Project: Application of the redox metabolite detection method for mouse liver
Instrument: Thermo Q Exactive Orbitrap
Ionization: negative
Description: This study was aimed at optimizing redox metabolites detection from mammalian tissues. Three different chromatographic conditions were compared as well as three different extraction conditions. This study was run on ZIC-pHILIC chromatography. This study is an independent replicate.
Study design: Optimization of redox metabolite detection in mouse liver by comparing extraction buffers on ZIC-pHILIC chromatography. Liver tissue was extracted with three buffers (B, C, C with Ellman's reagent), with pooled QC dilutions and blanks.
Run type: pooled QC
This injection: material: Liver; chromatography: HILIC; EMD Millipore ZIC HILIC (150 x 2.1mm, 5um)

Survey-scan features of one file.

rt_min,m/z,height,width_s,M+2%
5.49,112.999,1.9e4,30,-
5.49,207.945,1.8e4,8,-
5.49,105.056,1.8e4,20,-
5.49,277.217,1.8e4,29,-
5.51,123.999,5.4e4,26,-
5.51,241.020,4.2e4,18,-
5.51,154.943,2.3e4,27,-
5.51,183.139,2.2e4,14,-
5.51,101.981,1.9e4,15,-
5.51,114.020,1.9e4,8,-
5.54,162.960,7.8e4,11,-
5.54,150.002,6.1e4,42,-
5.54,99.009,5.0e4,8,-
5.54,275.004,4.0e4,21,-
5.54,156.943,3.7e4,17,-
5.54,177.041,3.3e4,26,-
5.54,125.024,2.7e4,35,-
5.54,179.056,2.0e4,29,-
5.54,145.014,1.9e4,6,-
5.56,215.065,2.4e4,17,-
5.56,257.925,2.3e4,8,-
5.56,125.097,2.2e4,15,-
5.56,239.129,1.8e4,6,-
5.58,360.889,2.4e4,24,-
5.59,155.002,2.6e4,14,-
5.59,182.989,2.6e4,39,-
5.59,192.103,2.3e4,24,-
5.59,126.020,2.1e4,17,-
5.61,131.091,1.1e5,23,-
5.61,100.040,3.0e4,41,-
5.61,116.072,2.2e4,11,-
5.64,193.072,1.7e5,21,-
5.64,199.983,2.2e4,21,-
5.64,116.935,1.9e4,12,-
5.66,162.961,7.3e4,12,-
5.66,205.065,3.8e4,23,-
5.66,116.035,3.7e4,35,-
5.66,212.075,2.5e4,24,-
5.66,123.056,2.2e4,9,-
5.66,170.082,2.0e4,11,-
